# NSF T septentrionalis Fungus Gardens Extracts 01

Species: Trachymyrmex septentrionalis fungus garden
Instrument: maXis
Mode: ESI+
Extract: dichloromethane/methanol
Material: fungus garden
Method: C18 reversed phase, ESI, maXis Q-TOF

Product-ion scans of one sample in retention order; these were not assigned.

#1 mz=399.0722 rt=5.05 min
m/z	intensity
175.109	15
201.179	13
202.998	12
225.157	15
231.139	11
235.124	11
249.080	13
257.032	33
257.116	27
278.093	17
290.043	10
293.141	18
301.082	24
305.040	11
318.882	13
325.005	19
327.162	11
329.147	17
329.174	10
330.170	16
331.230	16
333.201	13
336.243	11
343.011	78
344.015	12
346.258	12
346.997	12
351.774	10
361.024	100
362.027	26
363.039	13
372.961	10
373.180	13
378.990	17
379.034	99
380.036	16

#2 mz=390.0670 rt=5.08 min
m/z	intensity
222.012	11
243.225	10
253.136	13
257.034	21
270.075	8
281.209	18
285.045	12
287.056	12
289.039	9
293.287	12
299.073	18
325.011	16
326.002	16
328.191	11
329.205	10
331.190	12
337.243	11
343.018	12
344.007	16
349.173	13
354.312	8
359.181	14
361.020	100
361.171	4
361.204	10
367.158	10
372.342	9
373.285	9
374.147	6
377.056	7
379.032	78
380.040	17
385.161	17
387.173	10
387.228	16
388.130	12

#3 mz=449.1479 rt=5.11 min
m/z	intensity
174.148	10
175.015	10
179.104	11
217.157	7
225.005	7
239.140	6
243.143	8
251.125	5
254.982	4
255.227	6
259.161	7
275.150	9
297.127	10
313.218	10
327.965	3
335.173	3
337.021	100
337.055	11
338.026	4
341.214	6
344.217	7
355.246	6
359.113	8
367.019	6
377.171	7
379.026	4
380.043	4
382.324	5
393.085	45
394.084	9
395.114	8
403.128	3
433.219	5
446.288	5
447.267	11

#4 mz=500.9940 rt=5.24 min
m/z	intensity
183.098	37
185.199	31
191.142	44
217.192	32
231.081	30
233.151	62
233.189	41
253.060	48
253.189	33
259.060	46
279.076	39
297.168	39
301.139	33
320.955	48
326.216	33
326.262	36
359.004	35
365.222	50
378.255	39
387.433	48
403.247	39
411.336	31
412.271	33
419.109	38
421.317	33
439.311	48
442.486	31
447.286	48
457.341	31
462.218	33
481.227	32
486.320	57
498.262	46
498.333	74
499.303	64
499.342	100

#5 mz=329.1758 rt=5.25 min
m/z	intensity
177.059	13
178.054	13
180.880	18
182.015	13
203.103	14
205.120	14
209.132	14
210.095	25
212.122	15
213.247	12
215.112	26
227.107	29
228.107	28
229.120	28
230.127	32
231.129	14
232.885	14
237.123	12
238.106	19
240.111	22
241.192	18
243.111	17
248.946	12
251.084	12
251.171	28
253.117	13
255.049	12
256.096	14
268.146	39
283.171	91
283.205	19
284.169	20
302.993	13
311.161	16
313.186	16
329.178	100

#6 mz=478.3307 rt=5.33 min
m/z	intensity
187.152	13
191.101	10
193.123	10
197.101	9
197.134	11
211.148	10
218.158	14
231.105	7
240.184	7
254.225	14
263.181	8
267.175	16
268.129	11
272.925	12
280.218	9
283.130	8
287.203	10
300.162	9
301.223	8
343.199	15
354.039	10
357.219	8
365.162	8
371.768	12
374.162	8
379.334	9
385.268	10
387.184	8
392.302	9
399.329	12
421.310	12
442.220	11
442.345	9
452.260	8
475.303	8
478.329	100

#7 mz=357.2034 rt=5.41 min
m/z	intensity
173.131	15
190.168	11
199.146	11
214.132	5
217.099	18
229.123	15
251.177	7
265.092	8
273.103	14
275.104	15
297.203	8
309.184	10
310.143	12
319.238	15
320.195	6
321.208	11
322.205	14
331.211	8
337.249	9
355.208	14
355.260	26
357.206	100

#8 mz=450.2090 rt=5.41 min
m/z	intensity
188.141	20
195.117	14
202.108	10
207.143	19
231.052	12
231.207	14
241.151	13
260.113	11
265.156	12
267.219	16
270.144	12
287.120	9
288.050	11
302.196	10
306.172	11
315.189	12
316.209	19
330.169	18
330.195	12
332.158	14
339.193	11
344.165	11
351.018	12
355.269	10
356.126	11
370.652	18
378.144	12
379.219	13
381.282	15
389.158	11
390.187	100
391.208	12
407.171	33
431.318	10
443.202	14
450.208	46

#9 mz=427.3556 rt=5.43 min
m/z	intensity
179.034	10
183.115	15
195.110	11
199.139	10
201.154	9
205.081	7
213.140	7
216.102	12
219.148	13
239.183	10
241.172	9
249.064	14
253.198	9
254.194	12
260.022	8
270.200	8
285.217	9
294.996	8
307.139	7
318.804	7
329.219	11
343.012	10
343.158	9
358.168	14
361.167	7
367.048	8
367.089	10
371.165	18
372.156	13
380.167	11
385.189	9
389.158	30
391.255	9
407.177	19
409.347	7
425.185	100

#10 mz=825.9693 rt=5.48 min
m/z	intensity
199.056	11
247.128	13
249.184	14
327.263	15
334.194	11
342.217	13
351.117	12
356.018	10
358.679	14
361.039	12
369.170	10
373.147	11
397.356	10
421.139	15
448.804	15
456.255	11
456.319	14
459.667	16
468.185	10
473.287	15
481.258	13
487.188	15
492.275	10
499.339	13
511.301	15
524.038	12
557.743	17
573.257	13
633.289	10
637.061	13
641.579	12
682.151	20
727.212	14
775.098	13
822.910	11
825.958	100

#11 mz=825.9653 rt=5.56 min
m/z	intensity
189.096	7
202.173	6
223.167	6
235.163	11
269.180	5
288.203	7
297.084	7
300.082	6
305.174	6
323.128	6
331.107	6
345.003	6
348.191	7
349.114	6
372.965	7
411.245	7
423.312	7
430.351	6
431.288	7
460.923	6
495.273	6
509.323	6
513.180	6
515.108	7
554.336	6
575.713	7
581.944	6
674.277	6
697.232	6
717.080	9
726.765	6
761.511	6
770.413	9
822.012	11
822.402	6
825.965	100

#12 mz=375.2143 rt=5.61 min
m/z	intensity
183.137	12
185.130	7
191.110	23
200.027	11
202.106	6
217.126	10
225.163	9
241.092	12
267.044	11
267.086	8
269.151	12
269.294	5
273.186	11
293.186	6
295.169	10
296.231	13
299.061	10
301.177	8
316.233	22
327.182	8
339.193	9
347.225	13
355.292	8
357.202	95
357.365	4
373.164	6
373.194	8
373.225	8
375.217	100

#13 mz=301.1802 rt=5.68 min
m/z	intensity
183.132	11
184.105	11
185.093	21
186.097	12
195.114	16
197.092	10
197.128	13
200.865	10
200.977	11
205.984	7
211.148	24
211.215	13
213.145	23
213.168	18
228.137	19
229.190	9
233.103	7
235.150	8
237.161	38
242.105	10
255.176	100
256.180	34
256.223	21
257.197	14
259.165	19
261.215	5
263.124	12
274.126	21
285.004	6
285.168	11
285.204	12
301.176	74

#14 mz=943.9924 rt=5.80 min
m/z	intensity
187.148	13
189.163	23
191.178	18
201.164	41
203.174	9
205.157	34
207.174	16
221.185	10
223.163	25
227.181	14
247.170	35
248.173	11
341.094	12
356.163	14
381.360	12
387.306	10
389.332	15
396.262	10
407.328	65
408.334	63
408.421	11
409.351	12
425.341	100
426.347	41
435.323	47
437.196	34
453.337	75
455.343	13
471.342	30
487.801	14
513.278	12
525.349	9
657.778	10
673.343	10
883.240	10
943.990	62

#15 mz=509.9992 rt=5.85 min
m/z	intensity
181.122	49
187.110	39
249.178	50
271.131	42
289.181	48
312.956	54
319.182	43
335.332	35
341.233	36
342.134	47
343.316	62
358.161	39
369.303	43
377.461	43
386.981	39
401.266	40
409.308	46
413.337	59
424.472	100
425.102	38
427.318	34
433.313	34
438.066	38
441.048	47
442.489	38
443.504	54
450.254	35
451.275	38
451.495	36
453.298	43
473.288	47
484.157	36
489.322	35
507.320	95
507.370	45
507.501	41

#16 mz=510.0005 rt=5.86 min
m/z	intensity
173.095	36
173.140	57
179.083	43
191.105	45
194.126	47
201.130	52
213.166	40
230.997	42
251.130	45
259.104	40
261.109	39
263.062	37
265.143	50
299.216	45
304.273	37
306.093	60
313.138	51
336.277	51
359.034	37
377.295	50
377.894	54
378.146	38
386.475	36
395.330	61
395.485	100
420.063	57
420.898	55
423.654	36
432.472	43
441.328	37
442.484	39
475.293	47
490.337	47
499.975	38
507.367	68
508.340	53

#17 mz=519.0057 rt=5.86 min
m/z	intensity
184.071	19
201.113	10
219.088	9
222.118	9
273.193	9
322.271	11
361.238	9
371.340	9
385.240	8
386.980	15
395.484	10
395.987	9
416.213	9
423.326	8
424.463	22
424.966	9
425.190	11
433.476	17
451.484	23
455.348	20
460.500	9
467.334	9
470.287	10
471.023	12
480.297	8
480.469	11
480.985	12
485.285	11
498.494	9
498.984	11
499.328	15
500.447	9
507.469	9
516.285	11
516.373	11
517.347	100

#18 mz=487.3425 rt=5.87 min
m/z	intensity
185.132	15
187.144	21
188.145	24
189.086	16
189.159	16
191.139	18
201.164	19
205.129	17
205.157	46
216.142	16
217.168	17
221.161	16
233.187	16
235.189	15
251.162	28
253.194	18
254.011	16
256.187	18
268.083	15
273.213	17
337.139	16
339.232	16
363.264	15
386.194	18
389.318	22
405.326	21
423.324	55
433.309	25
441.332	72
451.313	37
452.316	34
469.330	44
470.326	20
484.324	27
485.314	37
487.345	100

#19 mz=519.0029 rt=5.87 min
m/z	intensity
187.159	11
205.160	14
231.168	16
239.144	11
243.139	14
279.227	17
303.106	11
325.304	13
327.038	12
334.222	13
335.259	20
337.171	12
351.238	11
357.200	11
363.266	11
365.196	13
377.972	11
383.047	11
387.013	14
409.091	16
424.473	14
451.489	16
451.991	15
455.002	15
455.348	26
456.346	14
458.349	11
468.118	23
483.338	14
487.322	16
497.268	13
499.342	40
503.154	12
503.327	13
516.330	12
517.345	100

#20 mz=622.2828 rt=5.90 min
m/z	intensity
209.133	17
211.148	18
223.152	22
225.169	19
229.136	19
240.177	57
251.140	22
258.310	19
260.929	17
268.992	21
283.089	18
283.190	16
302.146	23
317.035	15
367.142	17
382.191	20
382.223	17
429.004	19
432.488	18
433.020	17
440.146	30
442.216	35
476.307	16
493.289	16
502.241	72
541.247	18
545.317	17
554.179	17
562.255	92
563.268	24
587.220	18
587.470	16
597.129	20
619.448	15
620.400	28
622.278	100

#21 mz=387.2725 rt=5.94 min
m/z	intensity
192.056	8
217.120	5
241.188	9
260.155	8
267.160	8
305.080	5
331.217	8
344.234	8
357.071	7
365.026	8
366.700	7
387.270	100

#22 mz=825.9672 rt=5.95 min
m/z	intensity
241.049	7
245.041	6
298.948	10
351.203	11
365.145	7
373.233	6
431.104	8
433.156	5
487.272	10
493.298	5
498.803	7
522.925	7
581.944	7
589.761	7
608.935	5
613.704	7
639.495	8
642.474	5
662.213	8
666.402	6
677.815	5
703.567	6
709.225	5
729.402	7
733.409	5
760.435	5
766.235	6
768.186	5
771.297	7
806.170	6
810.508	7
822.014	22
823.000	5
823.037	12
823.378	5
825.964	100

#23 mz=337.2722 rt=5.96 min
m/z	intensity
175.147	17
177.131	25
177.172	8
185.132	16
186.134	11
189.130	21
191.144	16
191.178	10
195.144	12
198.140	10
200.150	13
203.143	9
205.160	8
209.151	15
210.157	8
213.158	24
216.186	7
221.149	10
227.177	12
235.174	16
237.157	8
245.226	17
255.212	35
256.210	10
256.270	25
273.222	33
278.221	7
283.202	61
283.255	9
284.203	30
291.234	100
292.237	18
293.234	13
301.212	41
319.227	9
337.276	9

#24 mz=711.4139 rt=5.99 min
m/z	intensity
195.103	7
221.042	6
243.142	6
267.173	6
299.215	7
301.143	5
318.303	7
328.205	6
331.192	25
332.202	5
335.229	5
349.204	32
349.234	17
350.209	9
365.202	5
367.220	13
375.188	27
376.181	6
381.193	6
388.146	5
393.194	55
394.224	5
411.118	6
411.207	100
412.229	8
413.035	6
415.262	5
423.176	7
493.071	5
511.301	5
520.135	9
555.041	5
565.213	5
589.785	7
709.381	6
711.415	27

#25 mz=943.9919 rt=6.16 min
m/z	intensity
186.999	22
262.883	12
283.286	17
286.180	17
338.274	12
359.197	18
369.232	13
409.185	14
409.769	15
447.093	15
473.203	15
477.942	14
478.079	18
483.356	16
485.335	14
487.696	15
507.503	18
622.297	13
675.291	17
677.780	13
680.653	13
682.633	19
686.842	16
688.678	12
693.136	12
718.358	12
761.259	12
771.071	12
799.164	12
799.312	15
830.453	12
883.325	12
896.247	14
921.990	15
941.681	12
943.991	100

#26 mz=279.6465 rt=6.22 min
m/z	intensity
181.027	12
184.071	55
185.076	8
187.146	7
196.948	6
197.855	4
201.155	8
207.139	9
208.007	5
210.083	7
210.964	7
219.099	6
222.084	6
224.106	19
228.977	7
228.994	8
233.179	6
239.091	20
240.100	100
241.101	20
242.116	7
244.158	4
245.108	4
254.998	8
259.077	6
277.183	5
277.221	5

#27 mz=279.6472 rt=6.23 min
m/z	intensity
166.065	15
181.031	19
183.180	17
184.073	22
191.084	12
191.184	7
197.059	16
200.195	22
210.970	17
215.092	13
216.983	17
222.020	21
222.145	15
228.985	8
231.075	12
236.982	16
240.099	100
241.107	21
244.026	18
246.989	6
259.204	13
267.130	14
273.001	14

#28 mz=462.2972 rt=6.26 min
m/z	intensity
182.056	100
183.042	6
192.109	7
197.139	9
201.127	7
202.172	5
217.203	11
227.142	5
249.163	6
253.157	5
263.236	16
267.181	8
285.190	6
285.223	8
285.256	5
286.197	8
287.201	11
289.216	7
299.212	5
311.044	6
319.199	5
327.257	6
332.147	7
335.212	7
337.274	42
338.280	12
341.246	6
373.157	6
384.289	5
387.194	5
399.324	5
405.254	5
425.329	8
429.289	6
443.360	11
444.278	9

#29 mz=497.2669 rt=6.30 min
m/z	intensity
184.071	3
184.109	5
185.130	3
192.953	4
195.001	10
203.145	4
258.157	3
261.235	4
272.963	4
309.249	3
333.177	5
337.188	4
337.275	21
338.274	8
339.240	5
369.246	5
377.273	8
379.186	4
385.226	4
386.477	4
399.284	3
410.320	4
413.177	5
429.083	4
439.217	9
440.193	3
443.077	4
455.182	9
456.190	7
457.233	100
458.196	5
458.230	7
473.203	14
477.131	6
477.186	6
495.304	8

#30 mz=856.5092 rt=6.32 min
m/z	intensity
483.247	59
484.251	14
485.265	2
539.306	3
539.819	2
542.321	100
543.326	22
544.334	3
